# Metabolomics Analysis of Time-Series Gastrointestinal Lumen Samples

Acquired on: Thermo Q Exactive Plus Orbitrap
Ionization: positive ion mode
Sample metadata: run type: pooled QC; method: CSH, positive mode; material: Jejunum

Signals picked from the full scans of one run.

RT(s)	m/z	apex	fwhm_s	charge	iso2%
25	150.1132	2.5e5	2	-	-
25	266.1398	2.3e5	3	-	-
25	269.1145	2.2e5	3	-	-
25	134.1181	2.2e5	3	-	-
25	254.1621	2.2e5	2	-	-
25	305.1608	2.1e5	1	-	-
25	432.2821	2.0e5	4	-	-
25	266.1610	1.8e5	2	-	-
25	409.1852	1.8e5	2	-	-
25	232.1554	1.6e5	4	-	-
25	476.3086	1.5e5	4	-	-
25	261.1320	1.2e6	2	-	-
25	146.0930	1.1e6	2	-	-
25	229.1556	1.1e6	5	1	-
25	188.0714	9.5e5	5	-	-
25	233.0796	9.4e5	2	-	-
25	152.0228	9.1e5	2	-	-
25	256.1765	6.5e5	4	-	-
25	240.1815	5.5e5	5	-	-
25	230.1188	5.1e5	2	-	-
25	139.0508	5.1e5	2	-	-
25	307.0704	4.7e5	2	-	-
25	156.0427	4.4e5	2	-	-
25	121.0401	4.2e5	2	-	-
25	300.2031	3.7e5	4	-	-
25	283.1761	3.6e5	2	-	-
25	204.1029	3.5e5	2	-	-
25	245.1009	3.5e5	2	-	-
25	174.0920	3.4e5	3	-	-
25	199.1085	3.4e5	2	-	-
25	122.0969	3.4e5	5	-	-
25	231.1714	2.8e5	5	-	-
25	140.0713	2.6e5	2	-	-
25	196.0980	2.5e5	4	-	-
25	344.2294	2.4e5	4	-	-
25	178.1234	2.4e5	4	-	-
25	388.2558	2.3e5	5	-	-
25	153.0665	2.2e5	3	-	-
25	216.1027	2.1e5	1	-	-
25	252.0469	2.1e5	1	-	-
25	154.0869	1.9e5	2	-	-
25	208.0976	1.8e5	5	-	-
25	189.1242	1.6e5	3	-	-
25	192.1236	1.6e5	2	-	-
25	164.1078	1.6e5	3	-	-
25	208.1552	1.5e5	2	-	-
25	168.1237	1.1e6	3	-	-
25	174.0533	9.7e5	3	-	-
25	212.1502	6.8e5	3	-	-
25	124.0762	6.2e5	2	-	-
25	196.1559	5.8e5	4	-	-
25	120.0813	4.8e5	4	-	-
25	261.1126	4.5e5	2	-	-
25	185.1292	3.3e5	4	-	-
25	243.1840	2.8e5	2	-	-
25	133.0864	2.7e5	2	-	-
25	176.0714	2.6e5	4	-	-
25	150.0920	2.2e5	3	-	-
25	123.0557	2.1e5	4	-	-
25	190.1447	1.8e5	2	-	-
26	175.1197	4.3e5	5	-	-
26	200.0746	4.3e5	4	-	-
26	244.0980	3.0e5	4	-	-
26	215.1261	7.6e5	2	-	-
26	249.1586	7.1e5	3	-	-
26	560.2661	3.6e5	2	-	-
26	285.1112	3.1e5	2	-	-
26	475.3274	2.6e5	4	-	-
26	223.0949	2.2e5	2	-	-
26	196.0785	2.2e5	3	-	-
26	241.1059	1.9e5	2	-	-
26	284.2080	1.6e5	4	-	-
26	178.0870	1.5e5	3	-	-
26	156.1389	1.5e5	5	-	-
27	210.1109	1.0e6	2	-	-
27	170.1182	9.8e5	3	-	-
27	225.1107	6.4e5	2	-	-
27	181.0728	5.9e5	4	-	-
27	183.1024	5.8e5	3	-	-
27	283.1532	4.7e5	3	-	-
27	340.2609	4.4e5	3	-	-
27	385.1965	4.4e5	2	-	-
27	224.1265	3.9e5	2	-	-
27	184.1339	3.8e5	2	-	-
27	214.1444	3.8e5	6	-	-
27	286.2027	3.8e5	3	-	-
27	352.2341	3.8e5	4	-	-
27	202.1446	3.3e5	3	-	-
27	239.1189	3.1e5	3	-	-
27	581.3688	3.0e5	2	-	-
27	158.1182	2.9e5	5	-	-
27	142.1233	2.9e5	2	-	-
27	355.1746	2.7e5	2	-	-
27	331.1876	2.7e5	3	-	-
27	125.9867	2.7e5	4	-	-
27	301.1195	2.6e5	3	-	-
27	317.1591	2.6e5	2	-	-
27	399.2008	2.5e5	2	-	-
27	539.3245	2.5e5	3	-	-
27	301.1639	2.5e5	2	-	-
27	341.1591	2.5e5	2	-	-
27	198.1821	2.4e5	3	-	-
27	211.0960	2.1e5	4	-	-
27	260.1509	2.1e5	4	-	-
27	267.1217	2.1e5	3	-	-
27	271.1166	2.0e5	2	-	-
27	343.1858	2.0e5	4	-	-
27	496.3114	2.0e5	2	-	-
27	218.1398	2.0e5	3	-	-
27	211.1450	1.9e5	2	-	-
27	329.1590	1.9e5	2	-	-
27	133.3294	1.8e5	2	-	-
27	285.1322	1.8e5	2	-	-
27	494.2961	1.8e5	3	-	-
27	371.1808	1.8e5	2	-	-
27	295.1168	1.8e5	2	-	-
27	146.1545	1.8e5	3	-	-
27	283.1169	1.7e5	2	-	-
27	209.1658	1.7e5	3	-	-
27	351.1354	1.6e5	3	-	-
27	166.1234	1.6e5	2	-	-
27	209.1392	1.5e5	2	-	-
27	238.1425	1.1e6	2	-	-
27	193.1444	9.1e5	2	-	-
27	172.1339	8.9e5	2	-	-
27	135.1021	8.3e5	5	-	-
27	197.1293	7.5e5	3	-	-
27	188.1289	7.2e5	3	-	-
27	235.1814	6.8e5	3	-	-
27	263.1402	6.3e5	3	-	-
27	279.1716	5.4e5	3	-	-
27	245.1871	5.1e5	3	-	-
27	233.1869	5.1e5	2	-	-
27	490.2660	4.7e5	3	-	-
27	198.1286	4.7e5	2	-	-
27	308.1869	4.2e5	3	-	-
27	563.3581	3.9e5	3	-	-
27	246.1711	3.7e5	3	-	-
27	214.0748	3.3e5	11	-	-
27	579.3540	2.9e5	2	-	-
27	238.2025	2.7e5	2	-	-
27	577.3372	2.7e5	3	-	-
27	318.1829	2.1e5	3	-	-
27	384.7737	2.1e5	2	-	-
27	272.2345	2.1e5	2	-	-
27	210.1709	2.1e5	2	-	-
27	188.1078	2.0e5	3	-	-
27	367.1298	1.9e5	3	-	-
27	260.1867	1.9e5	3	-	-
27	243.2078	1.8e5	3	-	-
27	491.2296	1.7e5	2	-	-
27	350.2074	1.7e5	2	-	-
27	258.1713	1.6e5	4	-	-
27	155.1073	1.6e5	3	-	-
27	165.0918	1.6e5	4	-	-
27	409.1854	1.6e5	1	-	-
27	852.5154	1.6e5	2	-	-
27	137.0966	1.5e5	3	-	-
27	303.1349	1.4e5	2	-	-
27	278.1612	1.4e5	2	-	-
28	261.2186	8.8e5	3	-	-
28	310.2026	6.2e5	3	1	-
28	170.1546	4.8e5	3	-	-
28	186.1496	4.1e5	3	-	-
28	292.2131	3.9e5	3	-	-
28	264.1819	3.4e5	3	-	-
28	167.1074	3.2e5	4	-	-
28	202.1811	2.8e5	3	-	-
28	515.3173	2.5e5	3	-	-
28	561.3404	2.2e5	3	-	-
28	294.1922	2.0e5	2	-	-
28	153.0916	2.0e5	4	-	-
28	238.1004	1.9e5	2	-	-
28	135.1174	1.8e5	3	-	-
28	153.1280	1.8e5	2	-	-
28	306.2290	1.7e5	2	-	-
28	270.2188	1.6e5	3	-	-
28	332.2083	1.6e5	2	-	-
28	364.2347	1.4e5	3	-	-
28	242.1761	7.1e5	2	-	-
28	468.2836	5.1e5	2	-	-
28	214.0310	4.4e5	5	-	-
28	595.3508	4.1e5	3	1	-
28	300.2183	2.9e5	3	-	-
28	358.2715	2.8e5	2	-	-
28	288.1819	2.6e5	3	-	-
28	274.2025	2.6e5	4	-	-
28	169.0865	2.5e5	3	-	-
28	591.3199	2.4e5	3	-	-
28	290.1976	2.2e5	4	-	-
28	593.3341	2.1e5	4	-	-
28	336.2394	2.0e5	2	-	-
28	207.1389	1.9e5	4	-	-
28	330.2290	1.9e5	3	-	-
28	274.1661	1.9e5	3	-	-
28	550.3434	1.6e5	2	-	-
28	181.1229	1.5e5	5	-	-
28	290.1613	1.5e5	3	-	-
29	1021.5876	1.1e6	2	1	-
29	252.1581	1.1e6	2	-	-
